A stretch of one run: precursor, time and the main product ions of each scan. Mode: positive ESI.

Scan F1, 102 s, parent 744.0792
{"data": {"102.0540": 22.9,"120.0800": 99.4,"129.1014": 100.0,"136.0751": 22.9,"159.0877": 15.8,"173.1269": 25.0,"187.1425": 25.9,"197.1277": 15.1,"201.1214": 17.7,"205.0988": 16.8,"215.1366": 16.0,"216.0964": 20.1,"240.1319": 15.0,"243.1335": 14.2,"277.1158": 13.0,"356.1441": 17.1,"716.4316": 15.5,"716.9355": 15.5}}

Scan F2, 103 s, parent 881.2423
{"data": {"102.0560": 16.7,"120.0822": 100.0,"129.1040": 81.3,"187.0730": 24.5,"187.1469": 17.1,"215.1424": 17.8,"216.1005": 33.8,"242.1528": 16.8,"243.1385": 17.0,"259.1092": 23.2,"277.1208": 19.5,"286.1425": 15.2,"356.1505": 17.2,"716.4483": 30.8,"716.9537": 18.3,"772.9985": 17.0,"823.5150": 26.3,"824.0166": 21.7}}

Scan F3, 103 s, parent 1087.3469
{"data": {"102.0561": 34.6,"120.0829": 100.0,"129.1040": 70.3,"136.0778": 31.8,"187.0739": 30.0,"216.1002": 46.7,"242.1533": 28.5,"259.1086": 30.2,"356.1520": 26.3,"716.4568": 45.8,"716.9535": 48.8,"823.5193": 29.2,"824.0163": 47.9,"824.5172": 42.1,"840.3965": 31.4,"996.5949": 26.7,"1047.6205": 29.2,"1048.1080": 26.6}}

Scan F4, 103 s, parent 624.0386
{"data": {"455.9926": 4.0,"477.9936": 6.7,"540.0120": 15.2,"558.0225": 5.0,"622.0357": 100.0}}

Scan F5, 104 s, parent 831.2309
{"data": {"110.0728": 17.7,"120.0822": 100.0,"129.1041": 80.8,"136.0764": 25.1,"173.1296": 16.6,"187.0755": 14.4,"187.1472": 21.0,"198.0918": 14.5,"199.0734": 13.6,"201.1241": 16.7,"216.1003": 23.5,"242.1522": 14.3,"259.1074": 14.7,"356.1478": 15.6,"630.4244": 15.3,"716.4544": 17.5,"716.9509": 16.1,"823.5120": 14.1}}

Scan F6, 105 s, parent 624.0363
{"data": {"393.9743": 4.5,"477.9914": 6.3,"540.0096": 14.7,"558.0206": 6.1,"622.0349": 100.0}}

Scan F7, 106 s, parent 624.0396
{"data": {"475.9977": 4.3,"477.9927": 6.6,"540.0115": 14.3,"558.0200": 7.2,"622.0346": 100.0}}

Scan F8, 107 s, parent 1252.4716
{"data": {"110.0723": 50.0,"115.0878": 44.2,"120.0833": 72.1,"129.1029": 86.9,"136.0738": 100.0,"138.0565": 37.9,"145.0999": 38.2,"155.0833": 33.4,"168.0671": 32.9,"173.1311": 41.6,"197.1596": 35.0,"204.0877": 75.2,"205.0964": 32.9,"213.0864": 32.4,"254.1455": 36.8,"284.1240": 41.8,"562.6195": 33.7,"831.5250": 35.3}}

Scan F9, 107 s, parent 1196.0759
{"data": {"104.0536": 43.4,"120.0802": 100.0,"129.1040": 99.3,"136.0756": 95.5,"138.0544": 53.7,"159.0941": 44.1,"171.0775": 43.4,"173.0926": 51.6,"185.0949": 34.8,"195.1163": 35.7,"203.1069": 33.6,"204.0901": 71.9,"213.0863": 35.3,"244.0944": 58.1,"257.1671": 33.6,"270.1360": 38.1,"326.1870": 33.8,"357.1471": 59.7}}

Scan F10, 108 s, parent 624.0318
{"data": {"475.9932": 4.3,"477.9886": 6.9,"540.0058": 15.9,"558.0168": 5.1,"622.0298": 100.0}}

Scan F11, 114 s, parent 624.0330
{"data": {"393.9700": 4.7,"475.9932": 4.2,"477.9880": 6.7,"540.0062": 14.6,"558.0165": 4.7,"622.0292": 100.0}}

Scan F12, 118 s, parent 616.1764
{"data": {"129.1056": 24.6,"138.1281": 16.4,"152.0665": 14.2,"157.1477": 13.7,"222.9229": 14.8,"245.1549": 16.1,"314.2133": 16.4,"355.1850": 14.2,"382.7044": 13.9,"445.3799": 17.5,"455.2501": 14.4,"471.3494": 17.3,"533.0139": 14.6,"557.1623": 62.6,"558.0237": 14.4,"558.1605": 24.6,"613.2778": 14.8,"616.1763": 100.0}}

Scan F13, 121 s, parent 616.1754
{"data": {"121.0313": 11.8,"150.9387": 12.5,"190.1269": 12.9,"232.1789": 10.8,"344.1205": 11.5,"368.4521": 10.8,"385.8922": 13.1,"410.9485": 11.3,"413.9720": 11.0,"467.3879": 11.3,"523.7982": 11.7,"527.6768": 13.1,"543.1552": 11.0,"557.1607": 76.0,"558.1639": 26.5,"591.3269": 11.8,"614.1866": 18.6,"616.1738": 100.0}}

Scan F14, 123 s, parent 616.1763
{"data": {"153.1126": 7.9,"213.0830": 8.0,"302.8907": 7.1,"391.9760": 7.1,"479.3106": 6.3,"483.3357": 6.6,"497.1949": 6.3,"518.9870": 6.2,"539.9897": 11.2,"544.1570": 10.9,"555.1766": 7.6,"556.2208": 6.2,"557.1667": 33.4,"558.1583": 8.0,"559.1578": 6.5,"599.7965": 6.1,"614.1776": 12.8,"616.1749": 100.0}}

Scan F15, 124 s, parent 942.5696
{"data": {"120.0795": 100.0,"129.1032": 52.2,"136.0758": 58.0,"164.1287": 29.4,"173.1278": 45.2,"186.1263": 29.0,"199.1094": 31.8,"204.0839": 29.0,"213.0831": 37.2,"216.0974": 29.0,"230.1198": 26.6,"249.1259": 30.9,"259.1085": 34.9,"337.1111": 24.5,"356.1528": 36.6,"415.1898": 24.2,"716.4374": 31.4,"823.4828": 27.7}}

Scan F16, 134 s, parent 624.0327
{"data": {"475.9936": 4.1,"477.9881": 7.6,"540.0043": 14.7,"558.0145": 4.7,"622.0290": 100.0}}

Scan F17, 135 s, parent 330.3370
{"data": {"102.0836": 10.5,"106.0842": 11.2,"150.0681": 12.9,"168.8710": 11.5,"168.9821": 12.0,"193.0072": 12.2,"197.1382": 10.5,"199.0771": 10.8,"199.1051": 13.1,"204.8481": 11.2,"205.0900": 15.5,"239.1389": 11.2,"242.1793": 14.1,"247.8763": 11.7,"254.8789": 11.2,"271.8705": 12.4,"312.3200": 24.7,"330.3383": 100.0}}

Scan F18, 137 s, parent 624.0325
{"data": {"477.9899": 5.8,"540.0045": 15.2,"558.0157": 5.2,"622.0291": 100.0}}

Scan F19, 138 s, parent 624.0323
{"data": {"393.9714": 5.1,"477.9900": 5.7,"540.0066": 14.2,"558.0147": 6.2,"622.0297": 100.0}}

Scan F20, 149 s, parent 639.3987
{"data": {"155.9996": 7.1,"162.9880": 8.2,"229.1332": 8.8,"299.2417": 8.0,"324.2010": 7.9,"325.2135": 28.4,"329.1970": 7.8,"331.2197": 7.9,"332.3095": 7.7,"335.1216": 20.6,"335.1564": 7.0,"336.1250": 8.8,"340.1677": 6.9,"359.1631": 7.6,"365.1248": 6.9,"378.7597": 7.0,"572.3292": 7.4,"639.3994": 100.0}}

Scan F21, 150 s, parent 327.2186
{"data": {"115.9619": 6.1,"133.0592": 6.4,"133.1417": 6.0,"137.0903": 5.9,"181.1029": 5.8,"186.2102": 6.1,"192.0076": 5.8,"192.8657": 12.0,"210.8765": 11.5,"215.8763": 8.2,"230.8640": 10.1,"230.8912": 6.0,"231.8951": 6.0,"233.8913": 19.4,"235.9017": 5.9,"312.3166": 5.8,"325.2013": 31.2,"327.2195": 100.0}}

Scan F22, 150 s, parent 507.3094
{"data": {"126.0619": 10.2,"145.9447": 5.5,"154.9994": 5.6,"166.0127": 5.5,"176.9964": 5.5,"195.1104": 5.2,"271.1928": 5.5,"286.7654": 5.2,"287.1358": 6.3,"297.2470": 6.5,"322.2048": 5.5,"325.2519": 5.2,"341.1353": 5.2,"352.9695": 5.5,"372.1607": 7.2,"419.2274": 5.6,"492.0757": 5.6,"507.3098": 100.0}}

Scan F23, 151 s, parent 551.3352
{"data": {"168.1323": 10.7,"184.0061": 9.0,"184.0664": 13.2,"188.8969": 8.3,"188.9982": 9.0,"194.9855": 9.1,"200.1204": 8.2,"206.9916": 8.6,"215.1084": 8.1,"218.0482": 8.2,"285.9279": 8.6,"301.1245": 17.0,"317.2220": 8.1,"358.9021": 9.5,"399.7966": 9.4,"441.1460": 10.7,"461.1141": 9.0,"551.3377": 100.0}}

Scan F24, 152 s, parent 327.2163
{"data": {"95.0828": 7.3,"123.1104": 6.3,"135.1069": 9.2,"149.0200": 10.1,"150.0217": 6.4,"171.0643": 7.1,"172.9595": 6.2,"186.2144": 8.5,"189.0763": 6.5,"234.8944": 11.2,"245.0112": 6.5,"246.1357": 6.7,"261.8886": 7.6,"264.0185": 6.5,"282.2512": 8.3,"310.3194": 6.8,"325.2008": 23.6,"327.2159": 100.0}}

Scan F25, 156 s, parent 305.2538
{"data": {"105.0723": 13.9,"107.0877": 16.5,"119.0879": 18.8,"121.1039": 18.9,"131.0885": 13.6,"133.1039": 26.7,"145.1036": 32.9,"147.1197": 21.4,"159.1196": 41.8,"161.1364": 23.3,"171.1192": 11.5,"173.1347": 27.0,"189.1675": 11.5,"201.1681": 100.0,"202.1745": 19.7,"215.1846": 11.0,"269.2307": 18.2,"287.2404": 38.4}}

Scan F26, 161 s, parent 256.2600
{"data": {"93.9080": 10.9,"102.0887": 16.2,"116.9674": 19.0,"117.0715": 10.8,"137.0118": 10.9,"151.0123": 12.3,"157.1004": 17.1,"158.1481": 10.6,"180.9972": 10.6,"185.0021": 12.8,"187.1131": 13.4,"192.9991": 10.6,"197.1329": 10.9,"210.8740": 12.6,"237.2367": 12.2,"244.1877": 10.9,"246.9037": 18.3,"256.2617": 100.0}}

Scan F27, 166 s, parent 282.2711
{"data": {"95.0850": 63.7,"107.0819": 53.3,"115.9563": 52.3,"121.1008": 70.3,"131.0833": 100.0,"135.1126": 82.6,"141.0644": 72.2,"150.0245": 52.8,"159.0745": 68.8,"171.0741": 88.2,"181.1037": 51.9,"187.1444": 75.0,"197.1286": 78.3,"199.1462": 81.6,"201.1203": 60.8,"220.8672": 70.3,"241.1918": 50.9,"243.1667": 52.8}}

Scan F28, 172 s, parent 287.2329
{"data": {"107.0826": 14.4,"119.0844": 15.2,"133.0999": 22.3,"135.0777": 19.3,"137.1300": 11.5,"143.0841": 10.6,"145.1000": 14.7,"147.1154": 20.3,"157.0986": 13.5,"159.1180": 15.3,"161.1300": 13.8,"165.1249": 15.2,"173.1294": 11.9,"177.1228": 12.8,"213.1612": 14.8,"269.2224": 13.4,"285.2156": 19.9,"287.2314": 100.0}}

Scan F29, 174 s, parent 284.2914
{"data": {"102.0881": 46.5,"105.0687": 39.8,"119.0841": 71.7,"133.1023": 78.1,"134.0928": 54.8,"135.0794": 59.9,"135.1158": 47.3,"149.0933": 40.6,"159.0786": 41.7,"159.1143": 73.8,"161.1292": 69.5,"171.1172": 48.9,"173.1314": 71.1,"185.1297": 52.4,"215.1757": 42.2,"259.2065": 40.9,"269.2209": 80.8,"284.2898": 100.0}}

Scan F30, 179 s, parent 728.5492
{"data": {"135.0859": 14.1,"155.0160": 13.1,"163.1459": 15.6,"177.1607": 14.5,"184.0730": 38.3,"284.8023": 12.9,"294.3133": 17.0,"307.3009": 19.1,"308.2942": 22.3,"337.2667": 58.0,"338.2718": 25.4,"339.2883": 100.0,"365.3058": 12.9,"392.2899": 25.8,"393.2891": 16.4,"407.3506": 12.0,"589.5367": 15.4,"612.4218": 12.4}}

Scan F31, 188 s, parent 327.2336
{"data": {"97.1042": 10.1,"109.1004": 10.1,"131.0841": 10.9,"137.1308": 9.5,"149.0904": 11.3,"168.0117": 10.0,"192.8774": 26.6,"204.1858": 9.8,"215.8889": 16.8,"230.8603": 10.7,"232.8710": 10.4,"233.9079": 11.8,"256.2671": 27.6,"266.1656": 11.2,"269.1444": 10.6,"284.3039": 15.9,"325.2101": 19.8,"327.2308": 100.0}}

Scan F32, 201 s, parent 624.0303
{"data": {"477.9890": 6.6,"540.0065": 13.6,"558.0129": 4.4,"622.0298": 100.0}}

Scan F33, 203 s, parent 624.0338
{"data": {"393.9693": 5.1,"477.9895": 6.5,"540.0056": 14.3,"558.0167": 4.9,"622.0294": 100.0}}

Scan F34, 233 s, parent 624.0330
{"data": {"475.9936": 4.3,"477.9896": 6.7,"540.0056": 14.0,"558.0165": 5.1,"622.0293": 100.0}}

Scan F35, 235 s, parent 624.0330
{"data": {"393.9708": 4.6,"477.9892": 7.1,"540.0063": 14.4,"558.0165": 5.8,"622.0295": 100.0}}

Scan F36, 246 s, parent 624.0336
{"data": {"475.9927": 4.6,"477.9901": 6.0,"540.0053": 15.0,"558.0161": 5.0,"622.0296": 100.0}}

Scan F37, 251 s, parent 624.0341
{"data": {"477.9873": 5.5,"540.0046": 14.4,"558.0137": 5.4,"622.0292": 100.0}}

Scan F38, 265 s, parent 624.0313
{"data": {"477.9892": 6.4,"540.0049": 13.8,"558.0138": 4.9,"622.0289": 100.0}}

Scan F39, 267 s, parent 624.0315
{"data": {"477.9874": 5.0,"540.0051": 10.8,"622.0285": 100.0}}

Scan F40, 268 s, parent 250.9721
{"data": {"113.9637": 19.6,"115.9602": 100.0,"116.9625": 13.0,"117.9600": 10.8,"118.0063": 12.2,"126.9852": 10.3,"133.9684": 39.3,"134.9115": 9.6,"136.0614": 12.6,"151.9801": 13.4,"152.9496": 17.8,"154.9926": 10.4,"169.9240": 11.3,"192.9134": 12.6,"215.9273": 9.8,"219.8678": 10.6,"248.8901": 12.1,"249.2177": 9.6}}

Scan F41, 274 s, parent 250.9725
{"data": {"110.9964": 8.4,"113.9667": 6.0,"114.9490": 6.1,"115.9596": 100.0,"116.9662": 11.6,"117.9602": 6.7,"131.9244": 6.5,"133.9707": 30.1,"142.0072": 5.6,"168.9226": 8.1,"169.9135": 10.6,"180.9515": 5.8,"184.9332": 6.1,"185.9305": 9.0,"188.9687": 5.7,"189.9458": 9.6,"196.9624": 6.6,"203.9299": 5.8}}

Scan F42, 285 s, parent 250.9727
{"data": {"113.9644": 11.6,"114.9647": 9.4,"115.9592": 100.0,"116.9604": 8.3,"126.9672": 8.7,"133.9707": 28.6,"133.9986": 8.3,"143.8513": 8.1,"150.0656": 9.6,"169.9290": 9.2,"171.8676": 9.1,"174.8936": 8.3,"178.9941": 8.6,"188.9445": 8.6,"198.9396": 8.6,"203.9358": 12.3,"229.9638": 8.3,"240.8601": 9.8}}

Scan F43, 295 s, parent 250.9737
{"data": {"113.9640": 14.9,"115.9591": 100.0,"116.9578": 8.3,"117.9618": 9.6,"117.9976": 14.8,"133.9685": 33.2,"134.9761": 13.9,"137.9669": 8.3,"138.0837": 8.9,"141.9623": 9.2,"147.9717": 9.2,"169.8747": 9.0,"169.9281": 9.7,"171.1205": 8.5,"185.9239": 8.7,"209.9406": 9.0,"211.9296": 8.9,"217.8270": 9.2}}

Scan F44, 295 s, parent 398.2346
{"data": {"115.9596": 100.0,"125.9909": 11.3,"133.9714": 46.7,"157.9670": 15.6,"247.9320": 28.4,"254.9252": 11.1,"272.9236": 11.2,"291.9420": 16.5,"296.9696": 11.6,"309.9515": 11.5,"311.9388": 13.1,"313.9414": 13.5,"317.9833": 10.7,"332.9491": 14.3,"346.9995": 11.1,"373.9643": 18.1,"393.9674": 12.5,"395.9604": 13.7}}

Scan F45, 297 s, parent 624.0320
{"data": {"477.9886": 5.6,"540.0051": 12.2,"558.0156": 4.5,"622.0291": 100.0}}

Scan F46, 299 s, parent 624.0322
{"data": {"477.9893": 5.3,"540.0055": 16.1,"558.0131": 4.7,"622.0293": 100.0}}

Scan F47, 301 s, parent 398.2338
{"data": {"113.9640": 19.9,"115.9596": 100.0,"131.9735": 13.3,"133.9695": 33.4,"204.9734": 34.0,"247.9335": 17.5,"287.9553": 14.2,"290.9254": 14.7,"305.9624": 15.2,"309.9453": 14.3,"311.9440": 15.6,"330.9517": 16.6,"331.9498": 13.0,"332.9211": 13.7,"373.9698": 14.7,"375.9597": 17.4,"393.9749": 17.4,"395.9627": 17.2}}

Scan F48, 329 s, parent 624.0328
{"data": {"393.9703": 4.1,"477.9888": 6.8,"540.0052": 14.6,"558.0151": 4.8,"622.0291": 100.0}}

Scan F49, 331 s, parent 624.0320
{"data": {"477.9881": 7.0,"540.0062": 15.9,"558.0154": 5.1,"622.0287": 100.0}}

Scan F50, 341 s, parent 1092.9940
{"data": {"102.0547": 48.4,"120.0806": 64.5,"129.1024": 100.0,"136.0755": 39.0,"159.0916": 33.6,"171.1031": 37.6,"186.1231": 32.0,"187.1055": 42.5,"216.0945": 46.0,"243.1317": 35.3,"270.1103": 33.6,"277.1190": 37.2,"469.7787": 43.5,"889.0251": 35.3,"889.5457": 37.4,"890.5212": 38.5,"1047.0942": 39.3,"1047.6062": 35.5}}

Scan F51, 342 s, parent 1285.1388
{"data": {"101.0692": 31.9,"120.0806": 100.0,"129.1044": 96.3,"201.1217": 36.2,"226.0847": 32.8,"284.1237": 34.0,"369.2460": 34.7,"630.3956": 36.2,"631.4153": 44.0,"656.5816": 31.7,"823.4960": 39.2,"889.0204": 42.0,"889.5399": 39.9,"997.0702": 41.2,"1047.1161": 36.6,"1047.5862": 42.7,"1047.6102": 37.3,"1104.1349": 38.8}}

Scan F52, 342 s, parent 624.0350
{"data": {"475.9947": 4.2,"477.9887": 5.6,"540.0065": 15.7,"558.0173": 5.6,"622.0297": 100.0}}

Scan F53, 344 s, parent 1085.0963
{"data": {"110.0685": 25.0,"120.0808": 100.0,"129.1014": 91.6,"136.0818": 24.9,"138.0525": 25.7,"215.1389": 27.6,"216.0981": 28.5,"244.0925": 30.4,"277.1178": 33.2,"716.9250": 27.7,"716.9390": 23.6,"823.4929": 27.7,"824.0076": 36.1,"840.3790": 23.5,"889.5355": 31.4,"940.5459": 28.3,"998.0809": 25.1,"1047.5953": 37.5}}

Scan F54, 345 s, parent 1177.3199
{"data": {"120.0806": 94.1,"129.1027": 100.0,"136.0737": 48.7,"138.0553": 41.5,"160.0998": 41.5,"173.1292": 63.7,"181.0992": 50.5,"228.1303": 36.9,"366.1490": 37.1,"716.4419": 48.2,"716.9419": 40.7,"823.5026": 42.5,"889.5321": 37.4,"997.0917": 51.3,"1047.0979": 41.2,"1048.0948": 44.6,"1074.5844": 35.6,"1104.1486": 35.3}}

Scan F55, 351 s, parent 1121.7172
{"data": {"110.0735": 39.0,"120.0810": 84.4,"129.1019": 51.8,"136.0771": 63.8,"138.0546": 100.0,"159.0945": 41.4,"168.0652": 82.0,"183.1484": 41.1,"186.0825": 36.2,"204.0869": 44.7,"211.1460": 45.1,"244.0931": 34.0,"265.1148": 35.7,"315.1339": 42.1,"326.1732": 43.3,"602.3296": 33.1,"794.4032": 46.8,"1091.6144": 41.1}}

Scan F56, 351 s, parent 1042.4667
{"data": {"120.0807": 99.5,"129.1004": 100.0,"136.0743": 38.5,"157.1311": 31.7,"159.0934": 39.9,"169.0980": 28.4,"171.0764": 28.9,"186.0804": 27.4,"187.1074": 39.4,"201.1250": 26.0,"204.0860": 36.8,"215.1407": 27.4,"229.0864": 31.7,"274.0915": 42.3,"366.1337": 38.7,"367.1516": 42.3,"369.1888": 26.9,"592.3090": 28.6}}

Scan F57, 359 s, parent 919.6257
{"data": {"120.0800": 62.4,"127.0861": 33.2,"129.1014": 100.0,"130.0642": 37.1,"136.0754": 56.5,"138.0557": 26.4,"143.0840": 20.4,"157.0982": 20.6,"159.0922": 58.4,"185.1609": 45.7,"187.1018": 22.3,"197.1204": 29.6,"225.1187": 20.8,"227.1034": 21.9,"228.1698": 35.0,"242.1524": 21.2,"243.1304": 21.4,"284.0932": 22.9}}

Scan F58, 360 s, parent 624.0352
{"data": {"393.9708": 4.1,"455.9870": 4.0,"477.9891": 6.6,"540.0057": 13.9,"558.0182": 5.2,"622.0297": 100.0}}

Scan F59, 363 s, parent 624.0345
{"data": {"393.9709": 4.1,"477.9911": 6.5,"540.0052": 14.7,"558.0151": 5.8,"622.0297": 100.0}}

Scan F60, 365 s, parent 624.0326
{"data": {"393.9712": 5.1,"477.9894": 7.7,"540.0052": 17.5,"558.0168": 5.9,"622.0292": 100.0}}

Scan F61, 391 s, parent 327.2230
{"data": {"116.9786": 9.7,"149.0264": 18.0,"150.0278": 11.7,"168.9793": 9.0,"169.0204": 9.3,"174.9822": 9.0,"187.1119": 9.5,"215.8872": 11.9,"216.9805": 9.9,"217.8877": 12.9,"220.8730": 11.5,"230.8681": 11.9,"233.8996": 9.0,"240.8745": 12.3,"243.8757": 10.5,"283.1934": 9.3,"325.2080": 26.0,"327.2227": 100.0}}

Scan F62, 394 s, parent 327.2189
{"data": {"98.0993": 5.0,"104.1188": 6.6,"114.0969": 6.3,"121.1007": 4.7,"129.0638": 5.3,"135.1136": 5.3,"171.0799": 5.2,"192.8769": 5.2,"194.0519": 4.8,"215.8839": 9.5,"233.8924": 5.7,"241.1876": 5.0,"243.8719": 6.8,"255.2073": 5.4,"273.1843": 5.3,"307.2275": 4.7,"325.2064": 9.3,"327.2188": 100.0}}

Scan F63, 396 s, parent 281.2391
{"data": {"93.0321": 6.0,"93.0658": 6.7,"95.0851": 6.5,"107.0809": 6.6,"109.0976": 8.0,"121.0239": 19.1,"135.1125": 6.2,"141.1185": 6.0,"149.0192": 100.0,"150.0235": 18.3,"169.0674": 8.3,"171.0764": 6.4,"203.0649": 7.2,"210.8914": 6.1,"223.1923": 8.3,"228.8821": 6.2,"245.2190": 6.9,"251.1341": 6.7}}

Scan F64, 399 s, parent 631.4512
{"data": {"128.1111": 4.6,"214.0723": 4.9,"217.0274": 4.8,"264.2633": 6.5,"294.1258": 5.0,"301.1374": 5.7,"304.2473": 7.0,"319.1787": 5.0,"322.2400": 5.3,"327.2203": 100.0,"328.2243": 21.9,"329.2319": 6.2,"330.2398": 5.7,"331.2122": 4.4,"351.2377": 13.6,"352.2451": 8.2,"388.8161": 4.6,"453.2347": 4.6}}

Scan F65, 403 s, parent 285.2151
{"data": {"105.0675": 10.1,"121.0592": 8.2,"133.0970": 9.6,"143.0829": 9.2,"147.1130": 10.2,"149.1276": 8.6,"158.1008": 10.0,"159.1120": 8.3,"171.1127": 9.1,"175.1086": 13.3,"189.1214": 9.6,"192.8707": 15.0,"201.1203": 19.1,"203.1369": 9.1,"220.8642": 13.9,"257.2180": 8.4,"267.1983": 9.2,"285.2154": 100.0}}

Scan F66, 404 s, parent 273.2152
{"data": {"107.0839": 25.5,"121.0597": 18.6,"133.1013": 30.3,"143.0850": 25.8,"145.0969": 25.0,"147.1101": 23.4,"155.0779": 28.5,"157.0953": 24.4,"161.1315": 44.1,"163.1065": 26.7,"201.1615": 23.2,"203.1398": 23.7,"204.1401": 24.6,"230.1521": 22.3,"257.2272": 23.4,"258.1896": 21.4,"271.2029": 21.6,"273.2181": 100.0}}

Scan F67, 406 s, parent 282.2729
{"data": {"115.9637": 56.4,"149.0208": 56.9,"149.1291": 51.3,"157.0962": 55.4,"159.0723": 84.6,"159.1146": 82.6,"169.1033": 100.0,"171.1138": 50.2,"177.1274": 58.4,"183.1172": 50.8,"192.8724": 60.5,"211.1428": 50.2,"220.8614": 60.5,"225.1516": 73.8,"227.1348": 57.4,"241.1490": 56.4,"241.1896": 48.7,"242.1595": 48.7}}

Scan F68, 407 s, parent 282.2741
{"data": {"95.0864": 72.4,"97.0992": 39.4,"107.0856": 39.4,"121.1210": 40.4,"139.1141": 37.2,"149.0196": 100.0,"171.1148": 42.0,"173.1302": 99.5,"177.1229": 47.9,"189.1252": 56.9,"197.0922": 44.7,"197.1257": 51.6,"215.1374": 49.5,"223.1448": 46.3,"228.8870": 60.1,"241.1522": 61.2,"243.1288": 40.4,"248.2446": 47.9}}

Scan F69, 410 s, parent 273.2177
{"data": {"95.0842": 22.3,"109.0987": 21.4,"111.0781": 24.1,"119.0826": 28.1,"131.0840": 32.5,"135.0796": 28.5,"145.0986": 48.1,"155.0853": 21.6,"159.1141": 26.7,"163.1100": 22.3,"165.1266": 24.3,"173.1283": 34.4,"188.1154": 26.9,"201.1618": 28.3,"215.1425": 21.0,"230.1661": 24.0,"258.1931": 34.4,"273.2176": 100.0}}

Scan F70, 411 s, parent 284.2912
{"data": {"105.0669": 55.3,"107.0853": 52.6,"135.0775": 100.0,"143.0833": 81.3,"147.1140": 62.0,"157.0982": 59.4,"159.1127": 47.9,"161.0943": 83.1,"171.1152": 49.1,"173.1279": 45.0,"175.1448": 45.9,"183.1129": 57.3,"187.1471": 47.1,"203.1376": 49.7,"217.1513": 47.1,"227.1763": 84.8,"282.2153": 59.1,"284.2885": 86.9}}

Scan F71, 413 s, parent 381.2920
{"data": {"100.1098": 36.4,"107.0848": 35.8,"112.1395": 36.4,"123.1317": 35.8,"135.1153": 67.4,"142.1207": 37.4,"149.1328": 80.2,"150.0226": 57.2,"156.1387": 45.5,"159.0908": 38.5,"173.0169": 36.9,"184.1751": 39.6,"205.1191": 36.9,"214.2417": 47.1,"296.1346": 36.4,"303.3054": 61.0,"321.3083": 75.9,"338.3395": 100.0}}

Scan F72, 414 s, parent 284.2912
{"data": {"109.1007": 20.2,"121.1000": 30.0,"133.0992": 32.2,"134.0947": 20.4,"145.1005": 21.1,"147.1211": 20.7,"149.1322": 21.8,"155.0835": 29.0,"156.0965": 27.1,"159.1181": 22.3,"161.0932": 25.6,"165.1247": 25.0,"175.1111": 25.6,"175.1444": 22.8,"199.1451": 21.3,"213.1604": 19.6,"269.2203": 23.4,"284.2938": 100.0}}

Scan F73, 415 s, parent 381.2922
{"data": {"107.0890": 64.4,"109.0998": 57.4,"111.0372": 53.0,"116.0547": 59.1,"121.0990": 50.4,"123.1132": 55.7,"126.9615": 49.6,"143.9977": 49.6,"149.0237": 60.0,"149.1306": 61.7,"207.9472": 52.2,"212.0635": 55.7,"213.0372": 53.9,"214.2489": 49.6,"254.2483": 53.0,"296.2990": 48.7,"321.3086": 89.6,"338.3328": 100.0}}

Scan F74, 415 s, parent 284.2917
{"data": {"107.0837": 42.5,"119.0828": 28.3,"134.0964": 66.0,"135.0792": 50.8,"145.0990": 56.3,"147.1160": 46.1,"157.1005": 32.1,"171.1157": 38.0,"185.1341": 29.4,"193.1047": 30.6,"213.1638": 37.5,"215.1368": 25.9,"215.8833": 28.0,"227.1447": 25.9,"233.8987": 33.0,"269.2262": 41.3,"282.2316": 33.5,"284.2918": 100.0}}

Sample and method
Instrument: maXis
Study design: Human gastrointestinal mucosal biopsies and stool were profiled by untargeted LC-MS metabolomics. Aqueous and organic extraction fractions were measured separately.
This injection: method: aqueous extract, maXis; run type: blank
Study: Human dataset
Accession: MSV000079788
